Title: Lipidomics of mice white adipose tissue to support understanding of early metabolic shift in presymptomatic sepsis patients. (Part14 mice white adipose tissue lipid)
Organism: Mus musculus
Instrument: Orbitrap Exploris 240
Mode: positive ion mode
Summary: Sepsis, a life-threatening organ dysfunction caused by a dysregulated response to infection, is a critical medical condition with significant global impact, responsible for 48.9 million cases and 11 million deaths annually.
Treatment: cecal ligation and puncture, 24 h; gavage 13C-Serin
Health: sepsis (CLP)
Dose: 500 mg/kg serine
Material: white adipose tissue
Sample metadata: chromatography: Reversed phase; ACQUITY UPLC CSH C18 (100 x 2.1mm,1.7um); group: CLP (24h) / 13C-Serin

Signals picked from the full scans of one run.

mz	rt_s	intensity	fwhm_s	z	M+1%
203.081	790	9.2e5	9	-	-
741.546	790	7.3e5	12	-	-
641.455	791	5.0e6	6	1	48
1113.334	791	2.8e6	5	-	-
1073.460	791	2.7e6	3	-	-
733.538	791	2.7e6	5	1	40
1073.157	791	2.7e6	3	1	87
365.269	791	2.4e6	6	1	29
762.661	791	2.1e6	6	1	63
677.591	791	2.0e6	10	-	-
890.662	791	1.8e6	5	1	49
1075.458	791	1.6e6	3	-	-
716.557	791	1.4e6	4	1	52
299.062	791	1.4e6	3	-	-
776.616	791	1.3e6	5	-	-
789.077	791	1.2e6	5	-	-
1099.319	791	1.2e6	4	-	-
749.512	791	1.2e6	4	-	-
1075.185	791	1.1e6	3	-	-
268.979	791	1.1e6	3	-	-
1038.270	791	1.1e6	3	1	103
776.194	791	1.0e6	7	-	-
832.611	791	8.6e5	4	-	-
603.498	791	8.1e5	6	-	-
756.633	791	8.1e5	4	-	-
497.484	791	7.7e5	5	-	-
1093.236	792	2.6e6	4	1	108
203.086	792	2.1e6	5	-	-
1073.187	792	1.7e6	3	-	-
745.549	792	1.4e6	5	-	-
1135.255	792	1.4e6	5	-	-
355.070	792	1.3e6	4	-	-
787.077	792	1.2e6	9	-	-
819.658	792	1.1e6	5	-	-
359.029	792	1.0e6	5	-	-
592.566	792	8.2e5	5	-	-
1037.271	792	7.9e5	5	-	-
1493.140	792	7.8e5	3	-	-
449.435	792	7.7e5	7	-	-
704.618	792	7.1e5	6	-	-
1040.301	792	4.9e6	4	1	93
768.551	792	4.6e6	5	1	55
657.482	792	4.3e6	3	1	40
702.568	792	3.1e6	5	1	50
596.596	792	2.6e6	4	1	41
754.575	792	2.4e6	6	1	61
968.210	792	2.1e6	4	1	88
779.575	792	1.5e6	5	-	-
790.535	792	9.7e5	5	-	-
783.575	792	9.3e5	6	-	-
830.522	792	9.2e5	3	-	-
836.616	792	7.9e5	6	-	-
749.647	792	7.4e5	9	-	-
526.431	792	7.2e5	7	-	-
646.541	793	6.1e6	5	1	48
554.514	793	3.2e6	4	1	52
537.488	793	2.7e6	5	1	45
610.577	793	2.0e6	5	1	52
967.211	793	1.8e6	4	-	-
619.530	793	1.5e6	3	-	-
811.096	793	1.3e6	4	-	-
465.431	793	1.2e6	4	-	-
743.553	793	1.1e6	7	-	-
389.397	793	1.0e6	18	-	-
651.497	793	1.0e6	4	-	-
1260.033	793	9.6e5	3	-	-
707.522	793	9.0e5	3	-	-
1012.267	793	8.9e5	5	-	-
727.585	793	4.6e6	4	-	-
764.677	793	3.1e6	5	1	51
687.593	793	3.0e6	4	1	60
778.692	793	2.5e6	5	1	62
601.519	793	2.1e6	5	1	46
624.237	793	1.8e6	5	1	57
680.582	793	1.7e6	7	-	-
750.661	793	1.6e6	8	-	-
556.494	793	1.3e6	3	-	-
1058.257	793	1.2e6	6	1	103
771.608	793	1.0e6	3	-	-
559.470	793	9.3e5	4	-	-
746.889	793	8.8e5	4	-	-
799.837	793	8.3e5	3	-	-
807.092	793	7.9e5	6	-	-
487.414	793	7.8e5	3	-	-
818.101	793	7.7e5	8	-	-
515.446	793	7.4e5	6	-	-
772.584	794	2.5e6	8	1	55
713.568	794	1.7e6	5	-	-
561.449	794	1.5e6	3	-	-
844.607	794	1.0e6	5	1	75
299.222	794	7.1e5	3	-	-
657.510	795	2.8e6	3	-	-
766.575	795	1.2e6	4	-	-
604.530	795	8.2e5	6	-	-
663.496	795	5.1e6	4	1	43
714.568	795	3.8e6	4	1	44
626.535	795	2.2e6	5	1	46
682.598	795	1.8e6	4	1	43
714.604	795	1.6e6	3	-	-
774.569	795	1.3e6	7	-	-
313.274	795	1.1e6	5	-	-
1337.867	795	1.0e6	3	-	-
719.523	795	8.6e5	4	-	-
689.593	795	8.0e5	6	-	-
781.592	795	8.0e5	5	-	-
635.503	795	8.0e5	3	-	-
739.549	795	7.9e5	10	-	-
491.446	796	3.4e6	4	1	38
212.237	796	3.2e6	4	-	-
822.602	796	2.4e6	6	1	67
746.607	796	2.3e6	4	1	50
615.498	796	1.7e6	5	1	52
467.446	796	1.5e6	5	-	-
648.593	796	1.5e6	4	1	53
496.481	796	1.4e6	3	-	-
801.589	796	1.0e6	12	-	-
696.651	796	1.0e6	5	1	57
770.631	796	9.1e5	9	-	-
777.574	796	7.7e5	9	-	-
674.572	797	5.8e6	5	1	48
774.658	797	2.5e6	6	-	-
808.666	797	2.1e6	5	1	62
796.585	797	1.8e6	5	1	58
808.969	797	9.6e5	5	-	-
843.622	797	8.4e5	10	-	-
830.648	797	7.6e5	3	-	-
813.685	797	3.4e6	5	1	64
509.493	797	1.4e6	5	-	-
774.253	797	1.2e6	4	1	56
821.603	797	1.2e6	12	-	-
810.599	797	1.1e6	18	-	-
803.473	797	8.7e5	5	-	-
805.096	797	8.5e5	8	-	-
843.495	797	8.5e5	5	-	-
817.680	797	7.3e5	4	-	-
385.274	798	5.6e6	4	1	33
503.446	798	3.6e6	3	1	42
776.617	798	3.3e6	5	1	42
762.661	798	3.3e6	5	1	50
647.501	798	2.5e6	4	1	45
708.557	798	2.2e6	4	1	50
625.519	798	1.8e6	4	-	-
711.553	798	1.7e6	4	-	-
240.269	798	1.2e6	5	-	-
785.583	798	1.0e6	6	-	-
790.696	798	8.7e5	6	-	-
638.572	799	6.7e6	5	1	46
617.455	799	6.2e6	4	1	38
579.498	799	1.8e6	4	1	40
795.254	799	1.3e6	4	-	-
337.237	799	1.1e6	3	-	-
824.653	799	1.0e6	4	-	-
221.190	799	8.6e5	7	-	-
837.991	799	8.6e5	7	-	-
816.099	799	8.1e5	6	-	-
812.348	799	7.8e5	5	-	-
694.598	799	3.3e6	5	1	47
618.546	799	1.7e6	4	-	-
1205.987	799	1.5e6	4	1	77
299.222	799	1.2e6	3	-	-
811.602	799	1.1e6	10	-	-
819.602	799	9.6e5	12	-	-
570.509	799	9.5e5	4	-	-
676.499	799	8.3e5	4	-	-
427.284	799	7.5e5	3	-	-
561.449	799	7.4e5	3	-	-
850.625	799	7.2e5	8	-	-
764.676	800	3.0e6	5	1	47
713.566	800	2.1e6	4	-	-
1232.003	800	1.6e6	5	1	85
689.512	800	1.2e6	6	1	65
556.494	800	1.1e6	3	-	-
681.583	800	1.1e6	8	-	-
830.608	800	8.0e5	5	-	-
817.605	800	8.0e5	10	-	-
810.470	800	7.4e5	6	-	-
657.507	801	3.9e6	4	1	52
605.514	801	3.7e6	6	1	44
673.479	801	1.9e6	4	-	-
429.300	801	1.2e6	3	-	-
837.616	801	8.5e5	8	-	-
663.496	801	6.0e6	8	1	40
565.567	801	4.2e6	5	1	43
852.650	801	2.7e6	6	1	50
700.588	801	1.7e6	6	-	-
696.614	801	1.6e6	4	1	42
605.584	801	1.5e6	4	1	40
864.646	801	8.3e5	5	-	-
570.547	801	7.6e5	3	-	-
692.618	801	7.6e5	5	-	-
638.656	802	2.9e6	4	1	47
679.470	802	2.9e6	7	-	-
568.566	802	2.6e6	4	1	43
365.269	802	2.1e6	5	1	29
908.239	802	2.0e6	3	1	78
547.509	802	1.4e6	4	-	-
798.595	802	1.1e6	10	1	76
737.511	803	4.6e6	3	1	50
851.662	803	3.1e6	4	-	-
848.615	803	1.5e6	4	1	45
806.599	803	1.1e6	8	1	72
844.644	803	8.5e5	8	-	-
712.499	803	7.0e5	8	-	-
748.619	803	6.1e6	5	1	47
1044.204	803	5.7e6	5	1	103
824.611	803	1.2e6	7	-	-
676.552	803	9.1e5	19	-	-
489.428	804	6.1e6	5	1	35
727.584	804	4.7e6	4	-	-
803.668	804	4.1e6	4	1	69
1100.266	804	3.9e6	5	1	96
512.504	804	3.6e6	4	1	40
540.535	804	3.3e6	4	1	36
686.571	804	3.0e6	9	1	37
682.634	804	2.9e6	4	1	46
799.671	804	2.3e6	5	-	-
1190.316	804	1.7e6	5	1	96
758.223	804	1.1e6	5	1	69
1073.235	804	9.4e5	3	1	102
505.403	804	9.3e5	3	-	-
1072.232	804	8.6e5	3	-	-
730.599	805	6.3e6	4	1	50
664.551	805	6.0e6	4	1	47
723.496	805	5.4e6	3	1	47
379.284	805	4.1e6	3	-	-
629.454	805	3.4e6	4	1	47
804.593	805	2.1e6	4	1	50
212.237	805	1.5e6	4	-	-
591.499	805	1.1e6	3	-	-
802.575	805	7.8e5	3	-	-
870.623	805	7.6e5	5	-	-
1250.283	805	7.5e5	16	-	-
381.315	805	7.3e5	3	-	-
924.270	805	1.8e6	3	-	-
665.494	805	1.6e6	5	-	-
744.207	805	1.3e6	3	1	69
927.270	805	8.0e5	3	1	58
1252.282	805	7.4e5	17	1	82
649.517	806	5.9e6	4	1	47
580.530	806	2.1e6	4	1	31
427.284	806	1.9e6	3	1	38
311.237	806	1.4e6	3	-	-
563.503	806	1.2e6	3	1	52
479.483	806	7.8e5	3	-	-
675.496	806	5.3e6	3	1	49
691.470	806	2.5e6	3	1	37
866.664	806	2.1e6	8	1	66
698.570	806	1.6e6	4	-	-
712.587	806	1.5e6	4	-	-
603.535	806	1.2e6	3	1	57
477.467	806	8.7e5	5	-	-
672.592	806	7.2e5	3	-	-
509.493	807	2.5e6	5	1	34
754.600	807	2.4e6	4	1	50
735.632	807	2.4e6	11	-	-
582.582	807	1.8e6	5	1	42
699.496	807	1.5e6	6	1	48
620.561	807	1.5e6	4	-	-
686.607	807	1.3e6	5	1	38
531.476	807	7.2e5	7	-	-
774.635	808	5.7e6	6	1	51
638.608	808	3.6e6	5	1	50
664.624	808	3.2e6	4	1	42
563.465	808	3.1e6	4	1	43
526.520	808	2.5e6	8	1	40
541.483	808	2.0e6	5	1	32
684.525	808	1.7e6	5	-	-
341.305	808	1.6e6	5	-	-
614.572	808	1.4e6	4	1	36
660.591	808	1.2e6	4	1	51
855.699	808	9.7e5	3	1	56
579.439	808	8.6e5	3	-	-
545.492	808	8.3e5	7	-	-
600.557	808	8.1e5	4	-	-
562.520	808	7.9e5	3	-	-
558.510	808	5.4e6	5	1	42
708.615	808	4.5e6	4	1	43
587.465	808	4.0e6	3	1	33
657.507	808	2.7e6	3	-	-
481.462	808	2.3e6	4	1	38
603.439	808	1.5e6	4	-	-
495.477	808	1.4e6	4	-	-
365.269	808	1.3e6	4	-	-
673.481	808	1.0e6	3	-	-
624.592	808	7.4e5	10	-	-
582.510	809	6.1e6	5	1	40
676.588	809	5.8e6	4	1	49
655.470	809	5.7e6	4	1	43
786.308	809	2.8e6	3	1	71
325.237	809	2.7e6	5	1	27
313.274	809	1.8e6	5	-	-
1013.268	809	1.6e6	3	1	91
1012.267	809	1.4e6	3	-	-
1026.283	809	1.1e6	6	1	97
674.607	809	8.0e5	4	-	-
617.514	810	2.7e6	5	1	39
652.622	810	1.9e6	4	1	52
203.179	810	1.8e6	6	-	-
734.589	810	1.1e6	3	1	62
967.210	810	1.0e6	3	1	91
379.284	810	4.1e6	5	1	24
596.598	810	2.6e6	3	1	49
696.557	810	2.1e6	8	1	44
238.253	810	2.0e6	5	-	-
1326.043	810	1.4e6	3	1	92
807.680	810	1.4e6	3	1	60
568.530	810	1.4e6	6	-	-
812.698	810	1.4e6	3	-	-
969.209	810	1.3e6	4	1	55
786.656	810	8.1e5	3	-	-
368.425	810	7.8e5	23	-	-
676.623	810	7.4e5	10	1	59
618.546	811	6.1e6	4	1	44
636.592	811	5.9e6	4	1	50
523.509	811	5.8e6	4	1	41
745.609	811	5.2e6	3	-	-
401.269	811	3.8e6	3	-	-
618.582	811	3.7e6	4	1	51
540.535	811	3.6e6	4	1	32
718.597	811	3.1e6	4	1	53
361.274	811	2.8e6	4	1	34
203.086	811	2.3e6	5	-	-
610.576	811	2.3e6	5	1	54
449.362	811	2.1e6	3	-	-
240.269	811	2.0e6	5	1	23
810.698	811	1.7e6	3	-	-
592.566	811	1.6e6	4	1	50
824.653	811	1.6e6	5	-	-
1194.221	811	1.6e6	6	1	101
818.656	811	1.5e6	3	-	-
601.519	811	1.4e6	4	-	-
782.605	811	1.3e6	3	-	-
999.290	811	1.0e6	3	1	70
1420.088	811	1.0e6	3	1	71
1412.061	811	8.4e5	3	-	-
801.685	811	8.3e5	5	-	-
736.604	812	3.9e6	5	1	53
809.695	812	1.7e6	4	-	-
817.193	812	1.4e6	3	-	-
775.669	812	1.1e6	3	-	-
381.300	812	1.0e6	5	-	-
998.288	812	9.7e5	3	-	-
725.569	812	4.9e6	6	1	49
683.523	812	4.3e6	4	-	-
686.572	812	3.5e6	6	1	44
548.504	812	3.0e6	5	1	45
840.647	812	1.6e6	7	-	-
300.145	812	1.2e6	10	-	-
758.588	812	7.1e5	3	-	-
752.556	813	2.0e6	4	1	45
257.211	813	1.8e6	4	-	-
630.548	813	1.6e6	3	-	-
656.561	813	1.3e6	4	-	-
515.446	813	1.1e6	5	-	-
1058.256	813	8.7e5	5	1	90
743.558	814	3.0e6	4	1	44
589.481	814	2.1e6	6	-	-
760.586	814	1.8e6	16	1	48
590.484	814	1.3e6	4	-	-
629.551	814	1.3e6	5	-	-
387.290	814	1.2e6	3	-	-
936.769	814	9.5e5	3	-	-
647.578	814	8.0e5	6	-	-
872.719	814	7.6e5	3	-	-
584.525	814	6.7e6	7	-	-
1135.254	814	4.2e6	11	-	-
1022.380	814	3.4e6	3	1	87
994.348	814	2.2e6	3	1	99
665.512	814	2.1e6	6	-	-
567.498	814	1.9e6	8	1	45
916.680	814	1.8e6	6	1	49
669.507	814	1.6e6	4	-	-
1139.251	814	8.0e5	16	-	-
605.454	814	7.3e5	5	-	-
615.496	815	5.6e6	5	1	39
355.321	815	4.5e6	4	1	22
696.614	815	3.2e6	3	1	44
491.446	815	2.8e6	3	1	42
687.496	815	2.7e6	3	-	-
1038.320	815	1.8e6	3	1	84
631.471	815	1.4e6	5	-	-
701.568	815	1.2e6	5	-	-
892.297	815	1.2e6	3	1	78
593.513	815	8.1e5	5	-	-
570.509	815	7.6e5	8	-	-
666.603	816	5.9e6	4	1	47
890.663	816	5.7e6	4	1	56
780.591	816	5.5e6	4	1	51
507.514	816	4.1e6	5	1	40
749.512	816	3.9e6	3	1	50
770.629	816	3.6e6	3	-	-
694.597	816	3.2e6	3	-	-
652.587	816	2.3e6	3	1	39
525.524	816	2.2e6	5	-	-
688.586	816	1.4e6	5	1	70
800.651	816	1.1e6	10	-	-
426.319	816	8.2e5	3	-	-
650.608	816	7.0e5	11	-	-
1188.366	816	6.0e6	4	1	102
684.591	816	4.7e6	4	1	56
